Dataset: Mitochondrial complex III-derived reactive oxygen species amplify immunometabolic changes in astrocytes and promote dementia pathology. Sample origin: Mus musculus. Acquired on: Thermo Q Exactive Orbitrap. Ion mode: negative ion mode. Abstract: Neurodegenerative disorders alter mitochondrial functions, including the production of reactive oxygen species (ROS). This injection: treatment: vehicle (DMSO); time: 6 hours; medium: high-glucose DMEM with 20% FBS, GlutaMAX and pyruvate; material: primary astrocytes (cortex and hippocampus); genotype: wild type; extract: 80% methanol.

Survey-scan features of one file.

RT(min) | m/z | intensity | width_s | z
9.84 | 192.033 | 5.6e4 | 18 | -
9.84 | 179.118 | 5.5e4 | 21 | -
9.84 | 256.095 | 5.5e4 | 12 | -
9.84 | 595.201 | 4.8e4 | 11 | -
9.84 | 775.255 | 4.5e4 | 7 | -
9.84 | 168.030 | 4.1e4 | 18 | -
9.84 | 179.070 | 4.1e4 | 9 | -
9.84 | 398.108 | 4.1e4 | 6 | -
9.86 | 753.282 | 3.9e5 | 14 | -
9.86 | 161.056 | 3.0e5 | 8 | -
9.86 | 179.047 | 3.0e5 | 34 | -
9.86 | 387.153 | 1.4e5 | 12 | -
9.86 | 346.126 | 1.4e5 | 18 | -
9.86 | 89.021 | 1.1e5 | 22 | -
9.86 | 341.120 | 9.0e4 | 9 | -
9.86 | 308.073 | 6.4e4 | 11 | -
9.86 | 726.268 | 5.6e4 | 9 | -
9.86 | 112.052 | 4.9e4 | 34 | -
9.88 | 171.006 | 3.5e5 | 14 | -
9.88 | 135.045 | 3.3e5 | 68 | -
9.88 | 318.096 | 2.1e5 | 13 | -
9.88 | 267.072 | 9.5e4 | 9 | -
9.88 | 169.098 | 8.5e4 | 20 | -
9.88 | 824.329 | 7.7e4 | 8 | -
9.88 | 325.125 | 7.6e4 | 13 | -
9.88 | 693.260 | 6.0e4 | 8 | -
9.88 | 124.007 | 5.6e4 | 11 | -
9.88 | 171.041 | 5.5e4 | 16 | -
9.88 | 400.098 | 4.8e4 | 13 | -
9.88 | 122.033 | 4.3e4 | 14 | -
9.88 | 243.076 | 3.0e4 | 7 | -
9.90 | 644.268 | 2.1e5 | 9 | 1
9.90 | 228.064 | 1.6e5 | 21 | -
9.90 | 272.073 | 1.2e5 | 11 | -
9.90 | 290.088 | 1.1e5 | 16 | -
9.90 | 209.066 | 9.6e4 | 44 | -
9.90 | 397.115 | 8.4e4 | 6 | -
9.90 | 163.050 | 7.9e4 | 29 | -
9.90 | 166.062 | 7.8e4 | 7 | -
9.90 | 284.098 | 7.1e4 | 8 | -
9.90 | 464.095 | 6.4e4 | 8 | -
9.90 | 369.151 | 6.3e4 | 7 | -
9.90 | 442.167 | 6.3e4 | 11 | -
9.90 | 901.367 | 5.4e4 | 6 | -
9.90 | 156.005 | 4.1e4 | 8 | -
9.92 | 245.114 | 3.7e5 | 12 | 1
9.92 | 122.072 | 9.9e4 | 11 | -
9.92 | 529.174 | 9.3e4 | 13 | -
9.92 | 283.068 | 6.7e4 | 12 | -
9.92 | 152.045 | 5.3e4 | 8 | -
9.92 | 283.102 | 5.1e4 | 13 | -
9.94 | 283.113 | 1.8e5 | 11 | -
9.94 | 469.168 | 1.5e5 | 12 | -
9.94 | 212.054 | 9.1e4 | 18 | -
9.94 | 342.119 | 7.4e4 | 11 | -
9.94 | 139.017 | 6.9e4 | 7 | -
9.94 | 200.067 | 5.0e4 | 7 | -
9.94 | 182.063 | 3.4e4 | 29 | -
9.94 | 123.028 | 2.9e4 | 12 | -
9.94 | 227.201 | 2.8e4 | 12 | -
9.94 | 551.171 | 2.8e4 | 7 | -
9.96 | 212.065 | 3.9e5 | 15 | -
9.96 | 132.030 | 3.8e5 | 14 | -
9.96 | 207.051 | 1.2e5 | 18 | -
9.96 | 588.213 | 9.0e4 | 5 | -
9.96 | 399.132 | 8.3e4 | 7 | -
9.96 | 129.030 | 7.7e4 | 8 | -
9.96 | 119.025 | 4.7e4 | 9 | -
9.98 | 354.072 | 2.3e5 | 19 | -
9.98 | 517.164 | 2.2e5 | 8 | 1
9.98 | 118.044 | 1.6e5 | 7 | -
9.98 | 328.125 | 1.4e5 | 7 | -
9.98 | 162.041 | 1.3e5 | 13 | -
9.98 | 135.024 | 1.2e5 | 6 | -
9.98 | 576.201 | 1.2e5 | 7 | -
9.98 | 345.142 | 1.1e5 | 8 | -
9.98 | 140.072 | 6.4e4 | 14 | -
9.98 | 412.168 | 6.2e4 | 9 | -
9.98 | 125.018 | 5.4e4 | 12 | -
10.00 | 118.045 | 3.3e5 | 16 | -
10.00 | 202.029 | 2.0e5 | 11 | -
10.00 | 202.083 | 1.1e5 | 9 | -
10.00 | 205.052 | 1.1e5 | 22 | -
10.00 | 259.004 | 3.4e4 | 11 | -
10.02 | 102.028 | 3.2e5 | 35 | -
10.02 | 307.113 | 2.6e5 | 11 | -
10.02 | 74.530 | 2.0e5 | 8 | -
10.02 | 127.051 | 1.8e5 | 15 | -
10.02 | 330.140 | 1.7e5 | 9 | -
10.02 | 118.059 | 1.6e5 | 16 | -
10.02 | 390.147 | 1.4e5 | 8 | -
10.02 | 457.156 | 1.2e5 | 7 | -
10.02 | 189.077 | 1.0e5 | 8 | -
10.02 | 120.057 | 1.0e5 | 13 | -
10.02 | 119.030 | 7.7e4 | 9 | -
10.02 | 167.035 | 3.6e4 | 5 | -
10.02 | 110.036 | 3.0e4 | 12 | -
10.04 | 411.165 | 3.6e5 | 8 | -
10.04 | 118.057 | 2.9e5 | 15 | -
10.04 | 83.014 | 2.4e5 | 37 | -
10.04 | 322.082 | 2.2e5 | 9 | -
10.04 | 118.086 | 1.7e5 | 12 | -
10.04 | 118.018 | 1.6e5 | 13 | -
10.04 | 159.030 | 1.2e5 | 25 | -
10.04 | 118.042 | 1.1e5 | 14 | -
10.04 | 114.936 | 9.0e4 | 20 | -
10.04 | 296.105 | 7.8e4 | 8 | -
10.04 | 126.028 | 7.2e4 | 25 | -
10.04 | 179.120 | 6.1e4 | 22 | -
10.06 | 336.130 | 2.1e5 | 14 | -
10.06 | 241.081 | 1.4e5 | 38 | -
10.06 | 144.066 | 1.0e5 | 15 | -
10.06 | 332.116 | 7.1e4 | 13 | -
10.06 | 426.159 | 4.0e4 | 7 | -
10.08 | 154.067 | 3.5e5 | 9 | -
10.08 | 73.029 | 3.3e5 | 47 | -
10.08 | 176.009 | 1.3e5 | 5 | -
10.08 | 342.140 | 1.1e5 | 11 | -
10.08 | 460.139 | 1.1e5 | 9 | -
10.08 | 216.027 | 9.3e4 | 16 | -
10.08 | 496.150 | 9.2e4 | 9 | -
10.08 | 116.972 | 7.2e4 | 6 | -
10.08 | 401.075 | 3.6e4 | 19 | -
10.10 | 298.100 | 3.8e5 | 16 | -
10.10 | 430.156 | 2.3e5 | 15 | -
10.10 | 99.045 | 1.7e5 | 17 | -
10.10 | 289.089 | 1.7e5 | 12 | -
10.10 | 298.091 | 1.7e5 | 18 | -
10.10 | 414.148 | 1.6e5 | 9 | -
10.10 | 295.090 | 1.4e5 | 11 | -
10.10 | 450.158 | 9.1e4 | 7 | -
10.10 | 127.040 | 8.1e4 | 22 | -
10.10 | 858.924 | 8.1e4 | 12 | -
10.10 | 232.049 | 7.6e4 | 12 | -
10.10 | 157.014 | 7.4e4 | 24 | -
10.10 | 86.033 | 3.4e4 | 14 | -
10.12 | 355.111 | 3.6e5 | 13 | 1
10.12 | 162.077 | 3.6e5 | 16 | -
10.12 | 135.045 | 3.5e5 | 21 | -
10.12 | 305.103 | 2.6e5 | 14 | -
10.12 | 137.036 | 2.6e5 | 14 | -
10.12 | 118.084 | 2.3e5 | 16 | -
10.12 | 466.167 | 2.0e5 | 13 | -
10.12 | 170.043 | 2.0e5 | 13 | -
10.12 | 123.020 | 1.5e5 | 19 | -
10.12 | 136.051 | 1.4e5 | 16 | -
10.12 | 307.103 | 1.3e5 | 13 | -
10.12 | 309.131 | 1.2e5 | 7 | -
10.12 | 259.078 | 1.1e5 | 12 | -
10.12 | 176.044 | 1.0e5 | 14 | -
10.12 | 215.018 | 9.6e4 | 11 | -
10.12 | 274.021 | 7.7e4 | 9 | -
10.12 | 298.018 | 7.6e4 | 15 | -
10.12 | 118.040 | 6.7e4 | 13 | -
10.12 | 103.029 | 3.8e4 | 8 | -
10.14 | 401.102 | 2.7e5 | 15 | 1
10.14 | 460.154 | 1.6e5 | 8 | -
10.14 | 321.096 | 1.6e5 | 13 | -
10.14 | 203.056 | 1.2e5 | 19 | -
10.14 | 212.021 | 1.1e5 | 12 | -
10.14 | 486.163 | 9.9e4 | 15 | -
10.14 | 81.034 | 9.5e4 | 13 | -
10.14 | 391.122 | 9.1e4 | 7 | -
10.14 | 555.202 | 8.4e4 | 7 | -
10.14 | 341.093 | 7.2e4 | 8 | -
10.16 | 154.052 | 1.6e5 | 19 | -
10.16 | 111.009 | 1.6e5 | 20 | -
10.16 | 282.057 | 1.5e5 | 12 | -
10.16 | 117.929 | 1.5e5 | 13 | -
10.16 | 380.104 | 1.4e5 | 18 | 1
10.16 | 87.045 | 1.3e5 | 37 | -
10.16 | 152.996 | 1.2e5 | 11 | -
10.16 | 260.980 | 1.2e5 | 19 | -
10.16 | 365.051 | 1.1e5 | 17 | -
10.16 | 270.003 | 1.0e5 | 15 | -
10.16 | 158.046 | 9.9e4 | 11 | -
10.16 | 117.056 | 9.7e4 | 17 | -
10.16 | 318.055 | 9.5e4 | 6 | -
10.16 | 202.039 | 7.3e4 | 9 | -
10.16 | 378.076 | 6.4e4 | 9 | -
10.16 | 298.071 | 4.6e4 | 8 | -
10.18 | 342.065 | 2.8e5 | 18 | 1
10.18 | 437.113 | 1.7e5 | 14 | -
10.18 | 178.972 | 1.7e5 | 9 | -
10.18 | 97.029 | 1.4e5 | 41 | -
10.18 | 350.094 | 1.3e5 | 14 | -
10.18 | 89.021 | 1.1e5 | 8 | -
10.18 | 374.112 | 1.1e5 | 9 | -
10.18 | 296.074 | 1.0e5 | 11 | -
10.18 | 261.064 | 8.6e4 | 9 | -
10.18 | 261.058 | 8.1e4 | 14 | -
10.18 | 252.039 | 8.0e4 | 15 | -
10.18 | 258.047 | 6.9e4 | 8 | -
10.18 | 139.017 | 6.7e4 | 13 | -
10.18 | 275.054 | 6.4e4 | 6 | -
10.19 | 179.064 | 2.5e5 | 8 | 1
10.19 | 324.093 | 1.4e5 | 11 | -
10.19 | 187.109 | 1.3e5 | 11 | -
10.19 | 311.098 | 1.2e5 | 17 | -
10.19 | 262.060 | 1.2e5 | 9 | -
10.19 | 223.020 | 1.1e5 | 13 | -
10.19 | 318.068 | 9.0e4 | 8 | -
10.19 | 312.055 | 8.9e4 | 9 | -
10.19 | 329.109 | 8.5e4 | 6 | -
10.19 | 154.014 | 7.2e4 | 24 | -
10.19 | 108.015 | 7.1e4 | 11 | -
10.21 | 96.969 | 4.0e5 | 59 | -
10.21 | 137.986 | 3.8e5 | 64 | -
10.21 | 144.030 | 3.5e5 | 15 | -
10.21 | 170.997 | 2.8e5 | 18 | -
10.21 | 133.014 | 2.1e5 | 21 | -
10.21 | 236.052 | 2.0e5 | 14 | -
10.21 | 249.052 | 1.8e5 | 8 | -
10.21 | 211.001 | 1.5e5 | 11 | -
10.21 | 276.039 | 1.4e5 | 19 | -
10.21 | 320.092 | 1.2e5 | 8 | -
10.21 | 153.017 | 9.1e4 | 17 | -
10.21 | 86.025 | 7.7e4 | 15 | -
10.21 | 215.092 | 5.4e4 | 38 | -
10.23 | 161.056 | 3.4e5 | 9 | -
10.23 | 309.061 | 3.1e5 | 9 | -
10.23 | 166.013 | 2.4e5 | 10 | -
10.23 | 347.084 | 1.5e5 | 9 | -
10.23 | 391.064 | 1.4e5 | 8 | -
10.23 | 191.056 | 9.5e4 | 17 | -
10.23 | 371.119 | 7.6e4 | 18 | -
10.23 | 132.066 | 6.3e4 | 7 | -
10.23 | 440.120 | 5.7e4 | 6 | -
10.23 | 365.115 | 5.4e4 | 6 | -
10.25 | 95.976 | 3.1e5 | 19 | -
10.25 | 420.118 | 2.8e5 | 8 | 1
10.25 | 168.018 | 1.7e5 | 11 | -
10.25 | 227.971 | 1.1e5 | 7 | -
10.25 | 139.026 | 1.1e5 | 11 | -
10.25 | 345.072 | 9.9e4 | 8 | -
10.25 | 370.066 | 9.0e4 | 7 | -
10.25 | 555.154 | 8.7e4 | 7 | -
10.25 | 394.070 | 8.6e4 | 7 | -
10.25 | 332.027 | 8.0e4 | 8 | -
10.25 | 499.147 | 6.3e4 | 11 | -
10.25 | 367.067 | 6.3e4 | 7 | -
10.25 | 285.051 | 5.7e4 | 8 | -
10.25 | 205.989 | 5.6e4 | 9 | -
10.25 | 232.064 | 5.4e4 | 18 | -
10.25 | 126.056 | 5.0e4 | 15 | -
10.25 | 202.072 | 4.8e4 | 24 | -
10.25 | 82.041 | 4.3e4 | 7 | -
10.27 | 300.039 | 3.4e5 | 32 | -
10.27 | 299.022 | 1.4e5 | 6 | -
10.27 | 403.555 | 1.2e5 | 12 | -
10.27 | 258.982 | 1.1e5 | 21 | -
10.27 | 183.016 | 9.9e4 | 11 | -
10.27 | 123.056 | 9.3e4 | 12 | -
10.27 | 272.018 | 8.0e4 | 7 | -
10.27 | 358.059 | 7.3e4 | 6 | -
10.27 | 103.004 | 7.1e4 | 15 | -
10.27 | 156.005 | 7.1e4 | 8 | -
10.27 | 114.936 | 6.3e4 | 10 | -
10.27 | 321.017 | 6.3e4 | 5 | -
10.27 | 267.072 | 5.9e4 | 15 | -
10.27 | 270.065 | 4.6e4 | 7 | -
10.27 | 135.020 | 3.9e4 | 8 | -
10.27 | 72.021 | 3.9e4 | 6 | -
10.27 | 201.016 | 3.9e4 | 10 | -
10.27 | 370.078 | 3.8e4 | 7 | -
10.27 | 172.061 | 3.7e4 | 7 | -
10.29 | 278.981 | 3.1e5 | 20 | -
10.29 | 250.024 | 3.0e5 | 13 | -
10.29 | 79.957 | 2.2e5 | 4 | -
10.29 | 281.977 | 1.4e5 | 6 | -
10.29 | 94.980 | 1.1e5 | 13 | -
10.29 | 136.040 | 8.3e4 | 14 | -
10.29 | 445.082 | 7.9e4 | 13 | -
10.29 | 374.093 | 7.2e4 | 8 | -
10.29 | 109.012 | 7.0e4 | 6 | -
10.29 | 233.154 | 5.3e4 | 15 | -
10.29 | 381.025 | 5.2e4 | 5 | -
10.29 | 171.139 | 5.0e4 | 17 | -
10.29 | 164.035 | 4.4e4 | 8 | -
10.29 | 177.078 | 4.1e4 | 7 | -
10.29 | 157.061 | 3.9e4 | 17 | -
10.31 | 436.112 | 4.0e5 | 8 | -
10.31 | 206.010 | 3.1e5 | 6 | -
10.31 | 194.906 | 2.8e5 | 8 | -
10.31 | 301.058 | 2.4e5 | 6 | -
10.31 | 159.066 | 1.6e5 | 22 | -
10.31 | 236.992 | 1.2e5 | 8 | -
10.31 | 156.001 | 1.1e5 | 19 | -
10.31 | 315.017 | 1.1e5 | 5 | -
10.31 | 243.966 | 9.8e4 | 6 | -
10.31 | 364.016 | 9.0e4 | 5 | -
10.31 | 410.065 | 7.0e4 | 6 | -
10.31 | 207.937 | 5.9e4 | 6 | -
10.31 | 94.972 | 5.4e4 | 18 | -
10.31 | 149.994 | 3.9e4 | 18 | -
10.31 | 129.092 | 3.5e4 | 24 | -
10.33 | 266.019 | 2.0e5 | 6 | -
10.33 | 227.064 | 1.6e5 | 5 | -
10.33 | 208.985 | 1.5e5 | 6 | -
10.33 | 165.971 | 1.4e5 | 10 | -
10.33 | 287.073 | 1.2e5 | 5 | -
10.33 | 382.047 | 1.0e5 | 6 | -
10.33 | 568.154 | 9.8e4 | 5 | -
10.33 | 136.991 | 8.7e4 | 12 | -
10.33 | 179.014 | 7.6e4 | 11 | -
10.33 | 365.135 | 7.4e4 | 12 | -
10.33 | 406.902 | 5.4e4 | 14 | -
10.33 | 426.060 | 5.2e4 | 5 | -
10.35 | 297.972 | 2.5e5 | 7 | -
10.35 | 492.119 | 1.5e5 | 5 | -
10.35 | 380.011 | 1.5e5 | 6 | -
10.35 | 503.166 | 1.1e5 | 5 | -
10.35 | 123.902 | 6.7e4 | 8 | -
10.35 | 156.998 | 6.7e4 | 8 | -
10.35 | 135.971 | 6.4e4 | 12 | -
10.37 | 499.051 | 3.8e5 | 13 | -
10.37 | 405.118 | 3.7e5 | 4 | -
10.37 | 279.076 | 3.4e5 | 8 | -
10.37 | 418.000 | 2.1e5 | 6 | -
10.37 | 543.000 | 2.1e5 | 6 | -
10.37 | 397.006 | 1.8e5 | 14 | -
10.37 | 466.123 | 1.6e5 | 7 | -
10.37 | 286.977 | 1.6e5 | 11 | -
10.37 | 624.064 | 1.2e5 | 8 | -
10.37 | 328.962 | 1.1e5 | 6 | -
10.37 | 170.833 | 8.0e4 | 8 | -
10.37 | 312.027 | 6.8e4 | 5 | -
10.37 | 308.965 | 5.3e4 | 6 | -
10.39 | 217.018 | 4.0e5 | 7 | -
10.39 | 217.021 | 3.5e5 | 5 | -
10.39 | 286.070 | 2.7e5 | 9 | -
10.39 | 165.019 | 2.6e5 | 4 | -
10.39 | 521.033 | 2.4e5 | 15 | -
10.39 | 306.968 | 2.3e5 | 6 | -
10.39 | 293.010 | 2.3e5 | 6 | -
10.39 | 190.039 | 2.2e5 | 11 | -
10.39 | 115.003 | 1.9e5 | 7 | -
10.39 | 197.940 | 1.6e5 | 6 | -
10.39 | 316.097 | 1.5e5 | 7 | -
10.39 | 316.080 | 1.4e5 | 5 | -
10.39 | 139.003 | 1.4e5 | 70 | -
10.39 | 173.082 | 1.3e5 | 8 | -
10.39 | 479.116 | 1.3e5 | 4 | -
10.39 | 132.900 | 1.3e5 | 8 | -
10.39 | 137.891 | 1.2e5 | 8 | -
10.39 | 154.027 | 1.1e5 | 7 | -
10.39 | 116.972 | 9.9e4 | 8 | -
10.39 | 290.973 | 9.5e4 | 5 | -
10.39 | 292.072 | 4.5e4 | 5 | -
10.41 | 318.010 | 3.8e5 | 6 | -
10.41 | 203.932 | 3.6e5 | 6 | -
10.41 | 145.047 | 2.0e5 | 16 | -
10.41 | 199.019 | 1.7e5 | 22 | -
10.41 | 227.103 | 1.6e5 | 7 | -
10.41 | 123.995 | 1.6e5 | 8 | -
10.41 | 140.035 | 1.2e5 | 28 | -
10.41 | 156.912 | 1.1e5 | 6 | -
10.41 | 348.887 | 1.0e5 | 5 | -
10.41 | 749.080 | 1.0e5 | 9 | -
10.41 | 218.930 | 6.1e4 | 7 | -
10.41 | 115.051 | 4.8e4 | 11 | -
10.43 | 124.043 | 3.5e5 | 14 | -
10.43 | 330.481 | 2.1e5 | 5 | -
10.43 | 382.074 | 1.5e5 | 11 | -
10.43 | 130.884 | 1.4e5 | 13 | -
10.43 | 123.994 | 1.1e5 | 9 | -
10.45 | 123.949 | 2.5e5 | 19 | -
10.45 | 329.482 | 2.1e5 | 13 | -
10.45 | 301.982 | 1.7e5 | 9 | -
10.45 | 303.979 | 1.7e5 | 8 | -
10.45 | 108.920 | 1.6e5 | 8 | -
10.45 | 154.947 | 1.2e5 | 6 | -
10.45 | 177.981 | 9.9e4 | 6 | -
10.47 | 74.940 | 3.0e5 | 21 | -
10.47 | 248.979 | 2.2e5 | 6 | -
10.47 | 250.976 | 1.7e5 | 6 | -
10.47 | 127.944 | 1.1e5 | 7 | -
10.49 | 159.984 | 2.6e5 | 12 | -
10.49 | 125.946 | 2.2e5 | 18 | -
10.49 | 156.931 | 2.2e5 | 35 | -
10.49 | 398.002 | 2.1e5 | 14 | -
10.49 | 182.035 | 1.8e5 | 8 | -
10.49 | 289.116 | 8.5e4 | 12 | -
10.49 | 299.985 | 5.9e4 | 8 | -
10.49 | 217.083 | 4.9e4 | 9 | -
10.49 | 497.658 | 4.5e4 | 13 | -
10.51 | 326.064 | 3.9e5 | 14 | -
10.51 | 270.076 | 3.9e5 | 14 | -
10.51 | 176.961 | 1.7e5 | 31 | -
10.51 | 166.975 | 1.7e5 | 12 | -
10.51 | 328.061 | 1.6e5 | 13 | -
10.51 | 188.104 | 1.6e5 | 12 | -
10.51 | 84.045 | 1.6e5 | 8 | -
10.51 | 837.335 | 1.3e5 | 6 | -
10.51 | 246.982 | 1.3e5 | 13 | -
10.51 | 434.892 | 1.3e5 | 9 | -
10.51 | 155.934 | 1.2e5 | 11 | -
10.51 | 232.979 | 7.0e4 | 15 | -
10.53 | 98.025 | 3.4e5 | 18 | -
10.53 | 417.060 | 3.3e5 | 7 | -
